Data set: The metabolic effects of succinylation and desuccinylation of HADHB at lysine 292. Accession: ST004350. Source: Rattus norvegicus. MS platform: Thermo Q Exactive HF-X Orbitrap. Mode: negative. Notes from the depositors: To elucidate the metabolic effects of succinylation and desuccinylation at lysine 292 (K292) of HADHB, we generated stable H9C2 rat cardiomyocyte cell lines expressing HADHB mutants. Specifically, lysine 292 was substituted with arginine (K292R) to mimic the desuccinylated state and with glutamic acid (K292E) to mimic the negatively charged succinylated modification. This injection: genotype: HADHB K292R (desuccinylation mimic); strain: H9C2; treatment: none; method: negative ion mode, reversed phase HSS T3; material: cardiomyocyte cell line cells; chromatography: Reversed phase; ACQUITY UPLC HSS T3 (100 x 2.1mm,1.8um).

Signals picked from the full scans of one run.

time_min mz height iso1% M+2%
1.01 396.842 3.6e6 - -
1.01 310.864 2.4e6 - -
1.01 452.756 2.1e6 - -
1.01 394.797 2.0e6 - -
1.01 510.762 1.8e6 - -
1.01 290.861 1.6e6 - -
1.01 474.786 1.6e6 - -
1.01 228.861 1.3e6 - -
1.01 312.861 1.3e6 - -
1.01 410.818 1.2e6 - -
1.01 466.734 1.1e6 - -
1.01 348.772 1.1e6 - -
1.01 218.932 1.0e6 - -
1.02 193.815 1.5e6 - -
1.02 532.743 8.9e5 - -
1.04 105.018 2.2e6 - -
1.07 152.872 9.2e5 - -
1.09 229.048 1.5e6 - -
1.09 527.970 9.3e5 - -
1.09 171.006 7.9e5 - -
1.10 240.977 3.8e6 - -
1.11 576.803 5.0e6 - -
1.11 514.803 4.2e6 - -
1.11 318.876 2.6e6 - -
1.11 316.421 2.2e6 - -
1.11 478.828 1.8e6 - -
1.11 536.785 1.6e6 - -
1.11 96.719 1.5e6 - -
1.12 412.882 5.0e6 - -
1.12 252.490 4.3e6 - -
1.12 156.990 4.0e6 - -
1.12 273.038 3.9e6 - -
1.12 136.891 3.4e6 - -
1.12 259.022 3.1e6 - -
1.12 210.028 2.1e6 - -
1.12 80.962 1.8e6 - -
1.14 545.980 5.8e6 - -
1.14 524.002 5.3e6 - -
1.14 292.922 4.8e6 - -
1.14 308.978 4.0e6 - -
1.14 168.990 3.9e6 - -
1.14 386.034 3.8e6 - -
1.14 448.011 3.6e6 - -
1.14 283.454 3.4e6 - -
1.14 126.997 3.1e6 - -
1.14 246.020 3.0e6 - -
1.14 665.940 2.6e6 - -
1.14 184.019 2.5e6 - -
1.14 154.918 2.4e6 - -
1.14 110.975 2.3e6 - -
1.14 153.057 1.8e6 - -
1.14 196.950 1.4e6 - -
1.15 189.033 5.1e6 - -
1.15 76.518 5.0e6 - -
1.15 114.932 4.9e6 - -
1.15 338.987 4.9e6 - -
1.15 481.976 4.7e6 - -
1.15 257.043 4.4e6 - -
1.15 216.918 4.1e6 - -
1.15 338.065 4.0e6 - -
1.15 160.060 3.7e6 - -
1.15 341.037 3.7e6 - -
1.15 166.017 3.6e6 - -
1.15 111.007 3.4e6 - -
1.15 147.029 3.4e6 - -
1.15 482.960 3.2e6 - -
1.15 271.940 3.0e6 - -
1.15 76.521 2.6e6 - -
1.15 289.067 2.5e6 - -
1.15 112.039 2.0e6 - -
1.15 483.981 1.8e6 - -
1.15 106.504 1.7e6 - -
1.16 164.011 5.9e6 - -
1.16 115.003 3.8e6 - -
1.16 466.012 3.4e6 - -
1.16 208.028 2.5e6 - -
1.16 196.894 2.2e6 - -
1.16 79.956 1.4e6 - -
1.16 304.062 1.2e6 - -
1.17 118.029 3.5e6 - -
1.17 300.025 3.0e6 - -
1.17 247.994 2.6e6 - -
1.17 238.025 2.4e6 - -
1.17 102.055 2.4e6 - -
1.17 567.967 2.3e6 - -
1.17 337.100 2.0e6 - -
1.19 554.821 2.9e6 - -
1.19 252.904 2.3e6 - -
1.19 140.011 1.1e6 - -
1.20 228.063 4.8e6 - -
1.20 452.803 2.6e6 - -
1.20 228.002 2.4e6 - -
1.20 96.921 2.4e6 - -
1.20 270.845 2.3e6 - -
1.20 221.067 2.2e6 - -
1.20 185.993 2.2e6 - -
1.20 136.917 1.8e6 - -
1.20 152.883 1.6e6 - -
1.20 150.885 1.5e6 - -
1.20 474.784 1.2e6 - -
